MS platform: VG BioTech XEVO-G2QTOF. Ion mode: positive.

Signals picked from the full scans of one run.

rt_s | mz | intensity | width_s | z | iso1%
333 | 1162.483 | 3.0e2 | 3 | - | -
333 | 1153.466 | 3.9e2 | 1 | - | -
333 | 548.201 | 7.4e2 | 1 | - | -
333 | 1201.947 | 5.6e2 | 2 | 1 | 101
333 | 171.089 | 5.3e2 | 1 | - | -
333 | 1192.965 | 4.2e2 | 2 | 1 | 71
333 | 1193.436 | 3.4e2 | 3 | - | -
333 | 1049.446 | 3.0e2 | 1 | - | -
333 | 1184.471 | 5.8e2 | 1 | - | -
333 | 1184.413 | 5.2e2 | 1 | - | -
334 | 1165.457 | 6.8e2 | 1 | - | -
334 | 586.236 | 5.2e2 | 1 | - | -
334 | 1123.476 | 4.6e2 | 1 | - | -
334 | 640.185 | 3.0e2 | 2 | - | -
334 | 1087.480 | 6.3e2 | 1 | - | -
334 | 1192.946 | 6.1e2 | 1 | - | -
334 | 1067.462 | 5.1e2 | 2 | - | -
334 | 530.194 | 3.1e2 | 1 | - | -
334 | 413.214 | 3.4e2 | 1 | - | -
334 | 1152.471 | 3.2e2 | 1 | - | -
334 | 1205.445 | 6.2e2 | 1 | - | -
334 | 151.075 | 5.9e2 | 3 | - | -
334 | 628.273 | 4.4e2 | 1 | - | -
334 | 1124.517 | 3.2e2 | 2 | - | -
334 | 1202.962 | 3.4e2 | 2 | - | -
334 | 1085.453 | 7.6e2 | 1 | - | -
334 | 566.202 | 5.8e2 | 1 | - | -
334 | 646.290 | 5.2e2 | 3 | - | -
334 | 1068.478 | 3.2e2 | 2 | - | -
334 | 1005.518 | 3.1e2 | 1 | - | -
334 | 1166.417 | 5.1e2 | 1 | - | -
334 | 548.325 | 3.0e2 | 1 | - | -
334 | 1167.445 | 4.9e2 | 3 | 1 | 38
334 | 1161.480 | 3.7e2 | 2 | - | -
334 | 1104.457 | 3.6e2 | 1 | - | -
335 | 1067.472 | 4.9e2 | 1 | - | -
335 | 95.085 | 3.4e2 | 3 | - | -
335 | 1205.485 | 5.2e2 | 1 | - | -
335 | 618.249 | 4.8e2 | 1 | - | -
335 | 398.135 | 4.2e2 | 3 | - | -
335 | 1152.970 | 2.9e2 | 1 | - | -
335 | 505.269 | 5.6e2 | 1 | - | -
335 | 628.287 | 4.8e2 | 2 | - | -
335 | 1184.473 | 4.2e2 | 1 | - | -
335 | 171.098 | 3.5e2 | 2 | - | -
335 | 1105.473 | 4.1e2 | 1 | - | -
335 | 1167.419 | 3.2e2 | 1 | - | -
335 | 1005.502 | 3.0e2 | 1 | - | -
335 | 171.093 | 5.2e2 | 1 | - | -
335 | 281.150 | 4.4e2 | 3 | 1 | 27
336 | 628.275 | 4.2e2 | 1 | - | -
336 | 1201.961 | 3.7e2 | 1 | - | -
336 | 1122.529 | 6.3e2 | 1 | - | -
336 | 567.225 | 3.5e2 | 1 | - | -
336 | 1205.443 | 3.5e2 | 1 | - | -
336 | 1165.418 | 5.6e2 | 1 | 1 | 102
337 | 1165.460 | 3.6e2 | 1 | 1 | 47
337 | 1121.484 | 5.6e2 | 1 | - | -
337 | 639.180 | 4.9e2 | 1 | - | -
337 | 646.287 | 4.1e2 | 1 | - | -
337 | 566.214 | 3.3e2 | 0 | - | -
337 | 574.281 | 3.9e2 | 1 | - | -
338 | 618.264 | 4.2e2 | 2 | - | -
338 | 565.224 | 4.6e2 | 1 | - | -
338 | 504.279 | 3.5e2 | 1 | - | -
338 | 441.305 | 4.3e2 | 1 | - | -
338 | 565.201 | 5.7e2 | 1 | - | -
338 | 486.248 | 4.4e2 | 1 | - | -
338 | 574.292 | 3.5e2 | 1 | - | -
338 | 1201.470 | 6.9e2 | 1 | - | -
338 | 486.265 | 3.6e2 | 1 | - | -
338 | 449.230 | 3.5e2 | 1 | - | -
338 | 112.017 | 5.1e2 | 2 | - | -
338 | 424.297 | 3.5e2 | 1 | - | -
339 | 639.188 | 3.7e2 | 1 | - | -
339 | 205.070 | 4.4e2 | 3 | - | -
339 | 406.288 | 3.0e2 | 1 | - | -
339 | 483.314 | 7.9e2 | 2 | - | -
339 | 576.293 | 3.1e2 | 1 | - | -
339 | 188.201 | 5.2e2 | 1 | - | -
339 | 485.259 | 7.0e2 | 1 | - | -
340 | 187.062 | 3.4e2 | 2 | - | -
340 | 130.966 | 3.3e2 | 2 | - | -
340 | 443.321 | 4.0e2 | 2 | - | -
340 | 721.352 | 6.6e2 | 1 | - | -
340 | 533.217 | 3.1e2 | 1 | - | -
340 | 595.246 | 5.0e2 | 1 | - | -
340 | 548.311 | 3.0e2 | 1 | - | -
341 | 425.306 | 4.1e2 | 1 | - | -
341 | 128.950 | 3.0e2 | 5 | - | -
341 | 449.226 | 3.5e2 | 1 | - | -
341 | 503.257 | 2.9e2 | 1 | - | -
342 | 541.222 | 4.1e2 | 1 | - | -
342 | 186.955 | 3.5e2 | 0 | - | -
342 | 486.260 | 7.7e2 | 1 | - | -
342 | 130.966 | 4.1e2 | 4 | - | -
342 | 551.228 | 3.2e2 | 3 | - | -
342 | 169.976 | 3.9e2 | 2 | - | -
342 | 205.072 | 3.1e2 | 2 | - | -
342 | 423.285 | 4.3e2 | 2 | - | -
